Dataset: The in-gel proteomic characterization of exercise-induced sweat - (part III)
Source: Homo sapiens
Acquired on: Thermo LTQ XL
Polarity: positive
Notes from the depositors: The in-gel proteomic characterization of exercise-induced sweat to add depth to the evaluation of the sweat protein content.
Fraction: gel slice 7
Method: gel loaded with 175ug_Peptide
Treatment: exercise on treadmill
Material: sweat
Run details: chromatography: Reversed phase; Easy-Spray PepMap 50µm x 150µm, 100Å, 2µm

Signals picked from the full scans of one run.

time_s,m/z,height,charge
1870,1024.567,1.7e4,1
1921,1006.522,4.4e4,1
1944,915.365,2.1e4,1
1944,893.383,1.3e4,1
1953,475.325,1.5e5,1
1953,453.344,6.5e4,1
1953,491.290,4.4e4,1
1953,435.333,3.4e4,1
1953,605.283,2.5e4,1
1965,545.015,1.8e4,-
1978,870.505,1.7e4,1
1992,741.437,2.3e4,1
2027,1020.537,5.9e4,1
2027,477.015,1.9e4,1
2036,467.059,1.8e5,1
2036,445.077,1.1e5,1
2045,361.059,6.6e4,1
2045,423.096,3.3e4,1
2053,934.511,6.6e4,1
2053,764.405,6.4e4,1
2053,461.042,5.4e4,1
2053,1097.575,2.5e4,-
2053,1212.602,2.5e4,1
2053,489.278,1.6e4,-
2053,511.984,1.4e4,-
2053,877.490,1.2e4,-
2062,440.122,2.5e4,-
2084,779.368,1.8e6,1
2084,878.437,1.6e6,1
2084,991.521,4.7e5,-
2084,437.214,4.3e5,-
2084,1091.549,4.2e5,-
2084,409.219,3.7e5,-
2084,666.284,3.2e5,-
2084,372.152,7.9e4,-
2084,1128.540,5.0e4,-
2084,365.193,4.8e4,-
2084,369.177,2.6e4,-
2084,710.839,2.1e4,-
2084,419.204,1.4e4,-
2092,551.257,7.5e5,-
2092,636.346,1.4e5,-
2092,480.256,1.9e4,-
2101,530.329,1.6e5,-
2101,678.402,7.4e4,-
2101,1113.064,6.6e4,2
2101,934.499,5.5e4,1
2101,1235.610,5.3e4,-
2101,806.461,5.0e4,-
2101,788.430,4.2e4,1
2101,1048.543,3.3e4,1
2101,1217.579,3.0e4,1
2101,418.248,2.9e4,-
2101,1124.557,2.7e4,-
2101,1089.541,2.1e4,-
2101,1114.569,2.0e4,-
2119,777.389,2.1e5,1
2119,897.911,1.6e5,2
2119,890.473,1.1e5,1
2119,690.357,6.7e4,-
2119,1003.557,6.2e4,-
2119,447.256,4.0e4,-
2119,905.349,3.0e4,-
2119,633.335,2.0e4,-
2119,807.399,1.2e4,-
2146,545.015,3.1e4,1
2191,566.427,9.4e5,-
2191,588.409,5.1e5,-
2191,548.417,3.8e5,-
2191,435.333,2.5e5,1
2191,452.359,1.4e5,-
2191,454.347,5.0e4,-
2191,977.498,3.5e4,-
2191,605.378,2.7e4,-
2191,718.367,2.7e4,-
2191,590.416,2.4e4,-
2191,620.347,1.9e4,-
2191,550.424,1.7e4,-
2191,454.327,1.7e4,-
2191,1090.583,1.5e4,-
2191,640.351,1.3e4,-
2200,1120.564,7.0e4,1
2200,1420.672,4.2e4,1
2200,848.905,3.0e4,-
2200,393.213,2.8e4,-
2200,1291.629,2.4e4,1
2200,1695.799,2.3e4,-
2200,905.446,1.7e4,-
2200,1550.736,1.6e4,-
2209,1366.715,1.3e4,-
2246,961.966,9.3e4,2
2246,375.203,2.5e4,-
2246,503.261,1.5e4,-
2246,389.182,1.4e4,-
2265,458.188,1.5e5,1
2265,994.511,1.0e5,1
2265,465.282,9.9e4,-
2265,1108.554,9.9e4,-
2265,823.446,7.4e4,-
2265,1209.602,7.2e4,1
2265,676.378,7.2e4,-
2265,373.281,6.6e4,-
2265,437.287,6.1e4,-
2265,937.490,5.7e4,-
2265,795.451,3.8e4,-
2265,352.198,3.0e4,-
2265,559.236,2.4e4,-
2340,626.424,1.4e4,-
2340,633.179,1.3e4,-
2350,1109.538,1.9e4,1
2350,995.497,1.6e4,1
2350,1210.583,1.3e4,-
2368,679.512,2.0e6,1
2368,661.501,6.9e5,1
2368,701.493,4.6e5,1
2368,566.427,2.2e5,1
2368,548.417,2.1e5,1
2368,452.359,1.7e5,1
2368,435.333,1.6e5,1
2368,453.343,1.5e5,1
2368,454.327,1.4e5,1
2368,565.443,1.2e5,1
2368,1104.059,6.5e4,2
2368,717.458,3.6e4,-
2368,436.317,2.7e4,-
2368,358.270,1.8e4,-
2394,1008.544,1.4e4,-
2422,495.054,3.3e4,-
2422,473.072,2.1e4,-
2441,1008.544,1.6e5,2
2441,1108.555,1.6e5,1
2441,1045.564,1.5e5,1
2441,1209.602,1.4e5,1
2441,994.511,1.3e5,1
2441,932.480,1.2e5,1
2441,465.282,9.8e4,1
2441,1201.691,9.3e4,1
2441,758.416,9.0e4,1
2441,779.953,8.5e4,2
2441,823.446,8.2e4,1
2441,458.188,7.9e4,1
2441,1001.536,7.8e4,2
2441,1065.588,7.3e4,-
2441,937.490,6.9e4,1
2441,1113.593,6.7e4,1
2441,676.378,6.3e4,1
2441,1187.675,6.1e4,1
2441,845.448,5.7e4,1
2441,1114.261,5.4e4,-
2441,437.287,5.0e4,1
2441,1314.776,4.6e4,1
2441,836.495,4.6e4,2
2441,951.030,4.4e4,1
2441,1058.079,4.2e4,1
2441,590.326,3.9e4,-
2441,795.451,3.9e4,1
2441,772.945,3.4e4,1
2441,1427.859,3.3e4,1
2441,1191.592,3.3e4,1
2441,1108.920,3.3e4,3
2441,1300.760,3.3e4,1
2441,605.304,3.2e4,2
2441,661.363,2.9e4,1
2441,1558.901,2.8e4,1
2441,1115.611,2.7e4,1
2441,944.525,2.5e4,2
2441,1080.559,2.4e4,1
2441,829.487,2.3e4,2
2441,359.171,2.2e4,-
2441,489.278,2.0e4,-
2441,1544.884,1.9e4,1
2441,352.198,1.9e4,-
2441,1413.844,1.8e4,1
2441,473.214,1.7e4,-
2441,1109.104,1.7e4,-
2441,1437.715,1.6e4,-
2441,413.167,1.6e4,-
2441,1181.607,1.6e4,-
2441,1091.528,1.5e4,1
2441,376.194,1.5e4,-
2441,447.271,1.4e4,-
2441,450.209,1.4e4,-
2441,514.342,1.4e4,-
2441,360.159,1.4e4,-
2441,1000.031,1.4e4,-
2441,1192.573,1.4e4,-
2441,589.229,1.3e4,-
2441,644.279,1.3e4,-
2441,596.299,1.3e4,-
2441,1165.576,1.2e4,-
2441,554.780,1.2e4,-
2441,1666.784,1.2e4,-
2441,530.236,1.2e4,-
2441,1011.538,1.2e4,-
2450,702.313,1.3e4,-
2478,1038.545,4.1e4,-
2478,1193.578,1.4e4,-
2497,792.596,1.1e6,1
2497,774.585,2.2e5,-
2497,814.578,2.2e5,-
